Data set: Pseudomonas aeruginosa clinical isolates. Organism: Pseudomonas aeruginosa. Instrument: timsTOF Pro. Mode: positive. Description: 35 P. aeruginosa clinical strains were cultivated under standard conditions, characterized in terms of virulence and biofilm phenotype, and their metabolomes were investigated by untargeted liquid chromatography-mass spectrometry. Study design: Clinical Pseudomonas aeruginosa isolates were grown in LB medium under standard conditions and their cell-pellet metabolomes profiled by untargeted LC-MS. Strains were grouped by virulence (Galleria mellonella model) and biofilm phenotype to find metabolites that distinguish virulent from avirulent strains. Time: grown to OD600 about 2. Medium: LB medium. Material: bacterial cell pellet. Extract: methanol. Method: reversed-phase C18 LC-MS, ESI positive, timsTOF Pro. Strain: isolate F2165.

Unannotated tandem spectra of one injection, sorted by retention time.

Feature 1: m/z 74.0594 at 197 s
strong (>30%): 74.0594 58.0277
medium (5-30%): 46.0641

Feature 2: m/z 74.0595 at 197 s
strong (>30%): 74.0602
medium (5-30%): 46.0642 58.0278 60.0452
weak (<5%): 47.0851 46.6296 47.3645

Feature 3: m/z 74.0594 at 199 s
strong (>30%): 74.0595
medium (5-30%): 46.0640 59.0377 58.0294 46.0230

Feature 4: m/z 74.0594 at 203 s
strong (>30%): 74.0595
medium (5-30%): 58.0266 46.0636 57.0334 60.5123 69.5146

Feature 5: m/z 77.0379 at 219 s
strong (>30%): 51.0226 77.0376
medium (5-30%): 50.0138 49.0053 65.0036 53.0391 75.0102 75.0226 74.0136 73.0046

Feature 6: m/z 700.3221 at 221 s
strong (>30%): 484.2145 70.0651 84.0441 217.1189 356.1569
medium (5-30%): 156.0773 174.0873 456.2184 373.1845 212.1028 369.1140 257.1234 146.0918 101.0714 285.1182 700.3246 129.0669 147.0118 83.0599 128.0817 120.0828 155.0825 160.0429 141.0653 240.0995 71.0670 209.0921 120.0639

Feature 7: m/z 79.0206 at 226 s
strong (>30%): 63.9972 79.0206
medium (5-30%): 77.0379 61.0101 46.9945 62.9892
weak (<5%): 51.0228 62.0173 48.9735

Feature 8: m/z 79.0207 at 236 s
strong (>30%): 63.9971 79.0205
medium (5-30%): 61.0101 62.0172
weak (<5%): 46.9935 62.9894 48.9742 60.9737

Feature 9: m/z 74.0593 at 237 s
strong (>30%): 74.0594
medium (5-30%): 58.0280 46.0636 67.0204 45.0145 60.5102 50.9888
weak (<5%): 59.0355 60.5200

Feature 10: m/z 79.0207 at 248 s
strong (>30%): 63.9972 79.0208
medium (5-30%): 61.0099 62.9896 46.9940
weak (<5%): 62.0184 48.9732 64.9965

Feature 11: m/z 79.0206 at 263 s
strong (>30%): 63.9974 79.0208
medium (5-30%): 46.9943 48.9741 61.0099
weak (<5%): 62.0182 45.9858 62.9903 60.9736 47.9654

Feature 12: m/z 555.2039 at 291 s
strong (>30%): 180.0772 134.0713
medium (5-30%): 555.2017 279.1091 181.0800
weak (<5%): 135.0729 408.1512 251.1104 136.0861 95.0593 380.1568

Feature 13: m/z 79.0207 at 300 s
strong (>30%): 63.9972 79.0210
medium (5-30%): 61.0102 46.9947 62.9897 62.0179
weak (<5%): 48.9735

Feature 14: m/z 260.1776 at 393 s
strong (>30%): 70.0645 86.0960
medium (5-30%): 84.0801
weak (<5%): 120.0816 129.1031 84.0442 69.0697 91.0544 72.0799 56.0490 130.0865 65.0387

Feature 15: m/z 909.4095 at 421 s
strong (>30%): 215.1389 70.0644
medium (5-30%): 455.2133 216.1423 84.0440 456.2171
weak (<5%): 167.0815 217.1189 181.0967

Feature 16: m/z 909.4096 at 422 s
strong (>30%): 215.1391 70.0643
medium (5-30%): 455.2135 216.1427 84.0436 456.2173
weak (<5%): 102.0547 167.0815 169.1342 217.1183 71.0679 338.1359 195.0759

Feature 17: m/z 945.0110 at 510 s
strong (>30%): 753.3735 226.1189 472.2400 70.0644 754.3737
medium (5-30%): 468.2451 581.3302 355.1605 636.3007 115.0879 198.1245 473.2435 755.3770 339.2047 680.3961 507.2580 455.2144 637.3020 227.1217 396.2234 735.3615 129.1036 230.1142 338.1348 357.1760 86.0963 454.2332 440.2503

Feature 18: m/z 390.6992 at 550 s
strong (>30%): 70.0645 72.0802
medium (5-30%): 225.0975 86.0956 110.0720 55.0530 143.1190 229.1559 83.0595 227.1016
weak (<5%): 73.0851 84.0430 171.1131 382.1736 217.1326 120.0805 138.0664 122.0731 233.1407 130.0658 208.0710 251.1483 376.1971 344.1809 71.0686 94.0516 339.1832 82.0517

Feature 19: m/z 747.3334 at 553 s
strong (>30%): 70.0645 747.3332 244.1655
medium (5-30%): 61.0100 357.1104 86.0953 245.1700 226.1550
weak (<5%): 129.1023 186.0574 71.0681 84.0810 130.0868 110.0711 147.1142 215.1393 232.0628 72.0802 358.1141 120.0804

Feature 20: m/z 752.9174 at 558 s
strong (>30%): 215.1392
medium (5-30%): 653.3589 70.0646 226.1187 340.1613 229.1543 654.3643 216.1417 198.1238 316.1888 183.1490 453.2451 530.2973
weak (<5%): 635.3487 744.4091 115.0872 86.0964 743.9109 155.0816 243.1091 173.1281 230.1132 643.8565 211.1443 127.0867 101.0709 294.1818 638.3522

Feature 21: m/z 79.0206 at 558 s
strong (>30%): 63.9972
medium (5-30%): 79.0212 46.9937 61.0097
weak (<5%): 48.9732 62.9891 62.0182

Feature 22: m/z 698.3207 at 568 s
strong (>30%): 698.3208 229.1552 70.0642 217.0814
medium (5-30%): 590.2851 554.7688 555.2678 230.1587 288.1207 189.0878 171.0771 689.3153 590.7856 690.3088 689.8124 86.0955 462.2320 129.0656 252.0949 440.2518 688.3327 575.3156 157.0970 633.2766 212.1039 591.2916 230.1132 116.0722

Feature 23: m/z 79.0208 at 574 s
strong (>30%): 63.9971
medium (5-30%): 79.0209 62.9891 61.0099 46.9941 62.0179
weak (<5%): 48.9734

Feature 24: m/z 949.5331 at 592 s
strong (>30%): 213.1237
medium (5-30%): 70.0642 653.3583 949.5331 843.4754 214.1261 340.1620 116.0702 842.9731
weak (<5%): 654.3668 197.1281 620.3391 638.3456 215.1360 453.2489 229.1547 72.0797 843.9777 169.1337 537.3005 243.1460 933.5259 313.1500 834.4655 409.2436 183.1473 230.1137 941.9764

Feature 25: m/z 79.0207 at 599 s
strong (>30%): 63.9972
medium (5-30%): 79.0210 62.9896 61.0102 46.9939
weak (<5%): 48.9734 62.0174

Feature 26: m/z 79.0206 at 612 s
strong (>30%): 63.9973
medium (5-30%): 79.0207 46.9942 48.9736 61.0101 62.9892
weak (<5%): 62.0186 45.9861 64.9688

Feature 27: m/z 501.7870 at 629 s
strong (>30%): 70.0644 86.0961 229.1549
medium (5-30%): 136.0769 213.1605 185.1665 120.0818 72.0797 155.0827 71.0679 383.2307 127.0888 217.1324 399.2012
weak (<5%): 245.1289 286.1765 376.2227 159.0934 195.0746 380.1987 186.1675 230.1558 76.0209 235.1476 408.1936 68.0494 384.2305 115.0886

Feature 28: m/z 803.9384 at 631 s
strong (>30%): 70.0647 681.3947 86.0956
medium (5-30%): 582.3206 183.1489 186.0862 217.1356 342.1799 120.0823 296.1949 101.0729 345.1887 72.0798 197.1277 244.1288 215.1404 287.1345 147.0772 344.1805 183.1136 136.0750 169.1348 723.3184 167.1149 231.1199 615.3163 682.3959 326.1683

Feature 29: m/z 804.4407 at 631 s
strong (>30%): 70.0642 197.1289 681.3886 244.1293 344.1838 86.0956 245.1281 169.1331 199.1063 682.3889 120.0801 185.0916 263.1361 217.1345 181.0974 229.1205 227.1026 455.2653 229.1599
medium (5-30%): 171.1124 215.1402 663.3798 211.1463 309.1590 588.3029 183.1497 284.1205 209.0915

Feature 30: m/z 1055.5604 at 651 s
strong (>30%): 1055.5642 245.1132 941.4982 940.9997 200.1382
medium (5-30%): 70.0645 201.1425 942.5004 181.0988 355.1617 228.1338 86.0991 195.1130 148.0599 296.1988 455.2652 527.7963 819.4483 1045.5758 246.1175 409.2469 684.8898 849.4019 422.2347 828.4348 583.3323 1034.0349 441.2563

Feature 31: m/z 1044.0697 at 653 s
strong (>30%): 245.1132 1044.0707
medium (5-30%): 827.4214 828.4227 583.3230 246.1160 638.3488 342.1807 455.2650 200.1390 70.0643 922.0201 228.1345 148.0606 427.2695 933.5287
weak (<5%): 921.5215 373.1729 1032.5945 355.1639 829.4282 472.2920 639.3508 308.1952 584.3248 537.3008 934.5334 926.4868

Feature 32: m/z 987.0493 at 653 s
strong (>30%): 245.1124 987.0490
medium (5-30%): 455.2654 827.4218 70.0641 583.3238 120.0806 72.0799 246.1153 197.1301 828.4199 864.5004 933.5274 373.1705 865.0012 342.1794 409.2424 584.3275 751.4316 229.1543 866.0063 86.0958 234.1217 183.1492 314.1869 247.1547 247.1239 211.1422

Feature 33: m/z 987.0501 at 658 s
strong (>30%): 245.1136 987.0502
medium (5-30%): 827.4214 583.3223 864.5028 865.0023 828.4231 70.0649 246.1169 638.3477 342.1797 455.2657
weak (<5%): 183.1497 537.3009 355.1623 120.0808 472.2910 409.2478 751.4304 427.2698 865.5038 195.1138 584.3237 148.0606 308.1957 947.5468 197.1266 126.0544

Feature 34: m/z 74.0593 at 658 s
strong (>30%): 74.0596 46.0641
medium (5-30%): 72.0420 56.5112 69.5194

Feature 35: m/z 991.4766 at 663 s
strong (>30%): 86.0957 991.4736 455.2498 356.1803 70.0651 229.1532 568.3373
medium (5-30%): 569.3377 129.1015 226.1192 226.1588 459.2585 468.2427 339.2026 362.2045 185.1290 877.9298 468.2982 551.2504 671.8132 121.0850 120.0842 216.0976 248.0887 312.1557 421.1178 916.4330 340.1685

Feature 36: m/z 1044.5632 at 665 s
strong (>30%): 245.1131 1044.5604 827.4216 70.0639
medium (5-30%): 583.3249 828.4201 638.3497 829.4210 167.1190 246.1179 933.5205 455.2669 227.1037 922.0118 427.2687 195.1139 338.1344 472.2914 120.0817 866.4453 639.3618 72.0810 1032.6052 98.0670 524.2788 298.1815 110.0702 358.2136

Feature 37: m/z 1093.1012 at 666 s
strong (>30%): 344.1810 227.1013 1093.0964 926.4899 583.3233 927.4890 247.1287 245.1121 928.5000 834.4611
medium (5-30%): 865.4686 199.1069 455.2605 555.3303 120.0835 228.1387 358.2152 228.1006 638.3494 342.1815 935.5268 584.3240 345.1884 70.0650 1032.5925 308.1939 296.1981 537.3063

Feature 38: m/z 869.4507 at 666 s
strong (>30%): 245.1135 70.0642 226.1557
medium (5-30%): 683.3691 86.0951 869.4551 226.1179 101.0689 217.1322 340.1326 626.3612 167.1156 455.2629 229.1582 74.0582 263.1405 842.9792 110.0724 583.3276 284.1423 344.1825 152.1295 310.1678 215.1408 359.1985 72.0821 298.1722 707.3866

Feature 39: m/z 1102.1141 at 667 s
strong (>30%): 344.1824 1093.6017 1093.0999 926.4804 227.1028 1094.1049
medium (5-30%): 583.3275 345.1850 199.1060 1094.6018 228.1336 927.4901 990.5342 455.2642 200.1399 342.1797 933.5335 538.3009 229.1184 314.1853 638.3471 1032.6013 555.3244 472.2400 472.2898 584.3195 537.3001 865.4786

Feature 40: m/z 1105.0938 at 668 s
strong (>30%): 1105.0951 991.0450 991.5311
medium (5-30%): 990.5310 344.1826 86.0941 70.0645 308.1939 228.1337 527.7915 1095.6121 926.4852 200.1395 982.5235 229.1162 409.2460 227.1028 698.3936 818.9452 949.4827 391.2329 1095.1002 427.2688 585.3176 422.2395 1033.5906 262.1612 456.2700

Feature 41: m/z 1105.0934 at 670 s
strong (>30%): 1105.0920
medium (5-30%): 200.1393 991.0359 990.5320 227.1020 228.1368 344.1803 583.3222 1095.1210 199.1071 70.0651 819.9531 638.3495 1094.6121 991.5290 167.1167 982.5231 818.9526 537.3049 948.4630 455.2643 409.2481 440.2487 819.4611 426.2669 754.9253 455.2195 639.3480

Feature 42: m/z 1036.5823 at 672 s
strong (>30%): 344.1823 1036.5824 70.0644 926.4885 583.3228 927.4874
medium (5-30%): 227.1005 638.3503 211.1431 472.2443 342.1820 86.0952 345.1861 751.4285 229.1185 585.3277 169.1324 409.2074 427.2713 314.1852 101.0705 752.4366 584.3295 472.2899 524.3263 228.1062 455.2672 1032.5875

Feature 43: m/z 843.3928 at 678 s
strong (>30%): 843.3928 771.4122
medium (5-30%): 70.0642 772.4169 603.3226 815.3926 86.0962 344.1799 211.1447
weak (<5%): 604.3267 799.4091 725.4069 486.2747 745.3963 93.0309 557.2755 196.0782 314.1794 583.3241 781.4072 343.1843 379.2002 527.2921 655.7909 693.8767 746.3820 136.0730 355.1534

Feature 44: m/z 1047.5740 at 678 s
strong (>30%): 1047.5735 344.1806
medium (5-30%): 1037.5786 211.1443 70.0644 86.0972 991.0245 308.1970 227.1006 991.5430 1038.0891 638.3472 928.4983 537.3010 818.9572 926.4990 948.4599 541.2969 473.2491 927.4888 650.3861 195.1129 990.5287 622.3482 126.0571 486.2793 280.2029 469.7529

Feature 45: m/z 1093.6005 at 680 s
strong (>30%): 344.1805 1093.5914 583.3226 227.1007 70.0642
medium (5-30%): 927.4897 638.3510 584.3257 926.4911 1032.5924 928.4821 101.0693 245.1348 472.2878 343.1860 222.1235 934.5388 199.1109 555.3303 472.2419 955.8250 803.4371 370.2176 594.3289 531.2961 785.1171 922.0114 1073.9530

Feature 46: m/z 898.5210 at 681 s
strong (>30%): 898.5186 344.1762 227.1020 251.1482 520.3462 183.1509 345.1892 209.0889 310.2102 342.1775
medium (5-30%): 230.1127 584.3340 266.1136 577.1686 839.9771 770.4784 776.9148 120.0844 70.0633 208.1074 250.2267 465.2462 869.5585 229.1584 211.1461 454.2372 521.3475 744.9091

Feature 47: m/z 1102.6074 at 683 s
strong (>30%): 344.1831 1094.0912 1094.6002 1093.5878 583.3217 1095.0997 926.4868 199.1066 227.1034 1032.5967
medium (5-30%): 326.1724 638.3535 455.2657 245.1151 245.1324 991.0182 927.4931 486.2734 818.9490 248.1357 342.1800 345.1897 928.4799 991.0502 1033.5928 475.2963 584.3248 972.5319

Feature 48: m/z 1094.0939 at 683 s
strong (>30%): 1094.0911 344.1814 926.4873
medium (5-30%): 345.1861 583.3243 638.3512 227.1045 326.1708 199.1056 584.3243 455.2673 70.0644 927.4905 197.1267 472.2404 933.5237 427.2709 1032.6000 472.2928 342.1813 242.1467 86.0963 866.4570 1026.5642 314.1875 868.4462 338.1359 308.1952

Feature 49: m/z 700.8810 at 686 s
strong (>30%): 70.0643 229.1549 155.0812 127.0854 86.0955 611.3579 383.2303
medium (5-30%): 245.1128 120.0826 561.3077 628.3497 302.1506 561.8000 183.1493 245.1312 230.1592 281.1683 211.1417 627.3549 622.3408 308.2039 338.2238 326.2095 436.2116 84.0433 410.2316 625.3552 203.0766

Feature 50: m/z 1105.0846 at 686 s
strong (>30%): 1105.0934 991.0334 344.1812 1095.0917 70.0636
medium (5-30%): 991.5415 698.3856 169.1346 764.4371 409.2493 227.1001 498.7690 472.2912 411.2512 1103.5154 755.3662 819.4513 1069.0333 1103.1495 388.1484 878.5117 941.4990 126.0509 168.1178 86.0995 133.0566 326.1728 379.2031

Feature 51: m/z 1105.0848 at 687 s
strong (>30%): 1105.0872 1095.1028
medium (5-30%): 70.0642 344.1797 1095.5774 990.5367 210.1018 345.1831 227.1016 991.5377 384.2340 1059.8723 230.1186 209.0901 302.1546 1083.9037 537.3234 934.4961 1042.9856 308.1937 468.2501 506.2890 935.5325 752.4443 992.0400 1067.1349 322.1542 872.7924
